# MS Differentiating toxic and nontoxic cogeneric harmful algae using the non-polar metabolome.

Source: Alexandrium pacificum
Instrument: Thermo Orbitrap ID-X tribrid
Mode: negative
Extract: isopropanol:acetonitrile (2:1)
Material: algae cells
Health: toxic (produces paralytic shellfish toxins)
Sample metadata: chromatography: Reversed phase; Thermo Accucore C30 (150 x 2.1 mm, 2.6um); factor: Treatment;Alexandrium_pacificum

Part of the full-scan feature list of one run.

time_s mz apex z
153 961.582 1.1e5 -
153 671.391 1.0e5 -
153 655.442 1.0e5 -
153 917.544 9.9e4 -
153 855.595 9.7e4 -
153 761.466 8.8e4 -
154 685.432 4.5e5 1
154 499.365 4.4e5 1
154 650.463 2.9e5 1
154 469.030 1.3e5 -
154 423.007 1.3e5 -
154 337.029 1.1e5 -
154 629.023 1.1e5 -
154 799.409 1.0e5 -
154 797.451 9.1e4 -
154 403.001 8.8e4 -
154 564.366 1.7e5 -
154 823.569 1.6e5 -
154 743.470 1.5e5 -
154 433.273 1.3e5 -
155 480.415 2.2e5 -
155 693.452 1.9e5 -
155 609.400 1.4e5 -
155 876.585 1.4e5 -
155 505.011 1.2e5 -
155 795.436 1.1e5 -
155 949.517 9.4e4 -
155 583.038 8.8e4 -
155 869.574 2.4e5 1
155 681.412 2.3e5 -
155 529.366 2.0e5 -
155 963.488 2.0e5 1
155 345.104 1.6e5 -
155 308.998 1.4e5 -
155 192.989 1.3e5 -
155 421.369 1.3e5 -
155 882.559 1.1e5 -
155 180.989 9.8e4 -
155 300.992 9.8e4 -
155 408.991 9.1e4 -
156 1041.505 4.9e5 1
156 355.019 1.5e5 -
156 487.020 1.3e5 -
156 212.911 1.2e5 -
156 1109.493 1.0e5 1
156 483.009 8.7e4 -
156 590.427 2.9e5 1
156 373.010 1.9e5 -
156 465.018 1.2e5 -
156 581.351 1.2e5 -
156 273.017 1.1e5 -
156 401.042 1.0e5 -
156 262.995 8.9e4 -
157 323.013 1.6e5 -
157 433.012 1.1e5 -
157 276.992 1.1e5 -
157 156.066 1.0e5 -
158 499.322 4.6e5 -
158 709.432 3.6e5 1
158 156.981 3.4e5 -
158 467.315 3.1e5 -
158 725.689 2.9e5 -
158 681.458 2.0e5 -
158 479.375 1.9e5 -
158 1365.976 1.7e5 -
158 200.859 1.6e5 -
158 664.524 1.3e5 -
158 767.604 1.2e5 -
158 369.337 1.1e5 -
158 828.548 1.0e5 -
158 911.585 8.7e4 -
158 963.533 5.2e5 1
158 1009.208 4.9e5 -
158 767.510 4.7e5 1
158 459.363 4.5e5 -
158 594.395 4.3e5 -
158 1112.922 4.0e5 -
158 537.417 3.4e5 -
158 682.490 3.0e5 -
158 499.357 2.4e5 -
158 399.348 2.1e5 -
158 556.466 1.6e5 -
158 677.419 1.5e5 -
158 795.599 1.4e5 -
158 437.023 1.2e5 -
159 621.510 5.2e5 -
159 577.483 5.1e5 1
159 509.386 5.0e5 1
159 381.337 4.6e5 1
159 505.427 4.2e5 1
159 667.552 4.0e5 -
159 477.344 4.0e5 -
159 293.176 3.9e5 -
159 597.473 3.8e5 1
159 610.390 3.6e5 -
159 299.099 3.5e5 -
159 173.435 3.5e5 -
159 709.526 3.4e5 -
159 463.380 3.2e5 -
159 402.334 3.2e5 -
159 483.443 3.1e5 -
159 447.333 3.0e5 -
159 723.578 2.9e5 -
159 658.472 2.8e5 -
159 698.521 2.8e5 -
159 440.383 2.6e5 -
159 627.520 2.5e5 -
159 339.209 2.4e5 -
159 513.381 2.2e5 -
159 685.490 2.1e5 -
159 789.493 2.0e5 -
159 605.478 2.0e5 -
159 591.462 1.9e5 -
159 761.488 1.9e5 -
159 391.001 1.9e5 -
159 483.417 1.9e5 -
159 678.495 1.9e5 -
159 653.463 1.8e5 -
159 400.156 1.8e5 -
159 441.395 1.7e5 -
159 564.471 1.5e5 -
159 547.377 1.4e5 -
159 705.459 1.3e5 -
159 809.578 1.2e5 -
159 640.524 1.2e5 -
159 777.589 1.0e5 -
159 640.487 1.0e5 -
159 681.531 5.5e5 1
159 549.454 4.9e5 1
159 553.483 4.8e5 1
159 611.489 4.7e5 1
159 595.457 4.5e5 -
159 623.525 4.5e5 1
159 635.525 4.4e5 1
159 695.547 4.2e5 1
159 569.442 4.1e5 -
159 649.505 3.6e5 -
159 665.500 3.4e5 -
159 771.428 3.4e5 -
159 751.477 3.3e5 -
159 709.562 3.2e5 1
159 649.541 2.9e5 1
159 883.590 2.8e5 1
159 723.484 2.8e5 -
159 707.547 2.7e5 1
159 554.450 2.6e5 -
159 737.557 2.5e5 -
159 325.184 2.4e5 -
159 799.477 2.4e5 -
159 697.385 2.3e5 -
159 567.499 2.3e5 -
159 770.461 2.3e5 -
159 683.547 2.2e5 -
159 707.583 2.2e5 -
159 384.161 2.1e5 -
159 765.589 2.1e5 -
159 299.259 2.1e5 -
159 619.494 2.1e5 -
159 1162.919 2.0e5 -
159 745.445 2.0e5 -
159 405.017 2.0e5 -
159 611.525 1.9e5 -
159 786.493 1.9e5 -
159 633.510 1.9e5 -
159 522.462 1.9e5 -
159 802.487 1.9e5 -
159 881.509 1.8e5 -
159 383.353 1.7e5 -
159 291.008 1.7e5 -
159 879.559 1.7e5 -
159 779.604 1.6e5 -
159 705.567 1.6e5 -
159 413.364 1.6e5 -
159 749.594 1.5e5 -
159 631.458 1.5e5 -
159 674.467 1.5e5 -
159 697.562 1.5e5 -
159 527.433 1.4e5 -
159 515.330 1.4e5 -
159 524.478 1.4e5 -
159 641.536 1.3e5 -
159 763.609 1.2e5 -
159 749.485 1.2e5 -
160 698.485 5.6e5 1
160 583.494 5.3e5 1
160 579.462 5.0e5 -
160 656.456 4.7e5 1
160 255.233 4.7e5 -
160 539.433 4.6e5 1
160 798.493 4.6e5 1
160 653.536 4.4e5 1
160 761.467 3.9e5 -
160 693.567 3.0e5 -
160 693.531 3.0e5 -
160 625.468 3.0e5 -
160 452.383 2.9e5 -
160 691.551 2.9e5 -
160 591.499 2.8e5 -
160 663.520 2.8e5 -
160 927.634 2.7e5 1
160 679.552 2.7e5 -
160 1860.061 2.7e5 -
160 723.541 2.7e5 -
160 669.531 2.5e5 -
160 651.484 2.5e5 -
160 739.573 2.5e5 1
160 735.578 2.3e5 -
160 677.536 2.3e5 -
160 725.557 2.3e5 1
160 695.510 2.1e5 -
160 655.515 2.1e5 -
160 607.458 2.1e5 -
160 655.443 2.0e5 -
160 695.583 2.0e5 -
160 753.552 1.9e5 -
160 731.474 1.9e5 -
160 661.540 1.8e5 -
160 793.584 1.8e5 -
160 781.584 1.7e5 -
160 455.411 1.7e5 -
160 711.542 1.6e5 -
160 749.557 1.4e5 -
160 781.620 1.2e5 -
160 553.474 1.2e5 -
160 807.635 1.2e5 -
160 902.549 5.3e5 1
160 665.536 4.3e5 1
160 696.505 4.0e5 -
160 563.468 3.9e5 -
160 597.510 3.9e5 1
160 679.515 3.9e5 -
160 639.520 3.7e5 -
160 748.429 3.2e5 -
160 1089.511 3.2e5 1
160 929.527 2.9e5 -
160 697.526 2.7e5 -
160 641.500 2.6e5 -
160 683.474 2.5e5 -
160 535.474 2.3e5 -
160 751.573 2.1e5 -
160 672.488 2.1e5 -
160 737.594 2.0e5 -
160 622.513 1.9e5 -
160 668.555 1.8e5 -
160 419.032 1.6e5 -
160 751.609 1.5e5 -
160 767.568 1.5e5 -
160 553.412 1.4e5 -
160 1212.916 1.2e5 -
161 405.299 3.1e5 -
161 1862.067 2.0e5 -
161 717.435 1.9e5 -
161 763.573 1.5e5 -
161 647.525 1.5e5 -
161 695.453 1.2e5 -
161 479.339 4.6e5 1
161 891.657 3.3e5 1
161 1111.508 2.8e5 1
161 523.384 2.5e5 -
161 936.606 1.7e5 -
161 1265.982 1.1e5 -
161 241.011 9.1e4 -
161 308.998 8.8e4 -
162 382.174 3.3e5 -
162 281.249 2.7e5 -
162 605.453 1.8e5 -
162 838.605 1.8e5 -
162 681.567 1.7e5 -
162 379.179 1.6e5 -
162 503.390 1.5e5 -
162 851.564 1.3e5 -
162 645.414 1.1e5 -
162 725.419 9.0e4 -
163 431.299 3.6e5 1
163 1022.658 3.5e5 1
163 458.227 1.9e5 -
163 669.458 1.7e5 -
163 466.299 1.6e5 -
163 576.430 1.3e5 -
163 430.303 1.3e5 -
164 841.580 5.0e5 1
164 439.416 4.8e5 1
164 670.472 4.5e5 1
164 719.452 2.6e5 -
164 455.232 2.0e5 -
164 774.516 2.0e5 -
164 652.479 1.9e5 -
164 527.397 1.7e5 -
164 687.505 1.5e5 -
164 841.489 1.4e5 1
164 853.478 1.2e5 -
164 867.559 1.1e5 -
164 613.435 1.0e5 -
164 729.433 5.0e5 1
164 341.269 3.6e5 -
164 637.468 3.1e5 1
164 865.543 3.0e5 -
164 791.583 2.1e5 -
164 836.509 1.3e5 -
164 840.490 1.2e5 -
165 742.466 5.0e5 1
165 738.456 5.0e5 1
165 837.548 4.8e5 1
165 369.337 4.1e5 1
165 580.385 3.9e5 1
165 1045.536 3.4e5 1
165 635.416 2.6e5 -
165 870.454 2.3e5 -
165 927.617 2.3e5 -
165 649.408 2.2e5 -
165 843.489 2.1e5 -
165 909.569 1.6e5 -
165 663.484 1.6e5 -
165 622.505 1.3e5 -
165 387.026 1.1e5 -
165 711.505 8.6e4 -
165 780.521 4.6e5 1
165 855.595 4.5e5 1
165 885.483 4.0e5 1
165 395.353 2.8e5 1
165 765.604 2.6e5 -
165 727.435 2.3e5 1
165 713.464 2.1e5 -
165 787.464 2.0e5 1
165 757.466 1.9e5 -
165 1023.224 1.7e5 1
165 673.480 1.5e5 -
165 511.474 1.5e5 -
165 469.402 1.4e5 -
165 684.488 1.4e5 -
165 917.551 1.2e5 1
165 547.377 1.0e5 -
165 671.453 9.6e4 -
166 1131.754 4.7e5 1
166 587.431 2.2e5 1
166 1130.758 1.4e5 -
166 873.504 1.4e5 -
166 759.482 1.3e5 -
166 173.435 2.2e5 -
166 443.273 2.0e5 -
166 783.506 1.8e5 -
166 710.485 1.6e5 -
166 720.456 1.4e5 -
166 765.458 1.3e5 -
166 543.161 9.7e4 -
166 701.440 9.2e4 -
166 541.164 8.9e4 -
167 860.589 4.8e5 1
167 721.469 4.1e5 1
167 1069.536 3.6e5 1
167 858.574 2.3e5 1
167 700.456 1.7e5 -
167 1768.012 1.7e5 1
167 672.497 1.6e5 -
167 947.439 1.5e5 -
167 761.488 1.4e5 -
167 456.302 1.2e5 -
167 659.429 1.2e5 -
167 505.011 9.8e4 -
167 849.548 9.5e4 -
167 835.525 4.6e5 1
167 682.526 3.9e5 1
167 457.401 2.4e5 -
167 764.424 1.1e5 -
167 735.436 1.0e5 -
167 852.444 9.2e4 -
168 480.370 4.5e5 -
168 273.017 9.3e4 -
169 657.412 3.0e5 1
169 783.436 1.5e5 1
169 796.504 1.0e5 -
169 487.020 1.0e5 -
169 891.657 1.0e5 -
169 833.509 3.0e5 1
169 734.483 2.9e5 1
169 715.418 2.0e5 -
169 837.487 1.7e5 -
169 649.468 1.5e5 -
169 226.995 1.4e5 -
169 433.012 9.8e4 -
169 483.009 8.9e4 -
169 212.911 8.7e4 -
170 637.432 3.8e5 1
170 541.412 3.3e5 1
170 847.522 1.6e5 1
170 702.480 1.4e5 -
170 561.415 1.3e5 -
170 967.665 1.2e5 -
170 862.548 1.4e5 -
170 750.514 8.7e4 -
171 1269.769 1.8e5 1
171 451.416 1.7e5 -
171 764.441 1.3e5 -
171 705.567 1.2e5 -
171 722.566 1.0e5 -
171 869.467 1.0e5 -
171 566.523 1.0e5 -
171 452.420 9.6e4 -
171 1117.542 3.0e5 -
171 1916.124 1.8e5 1
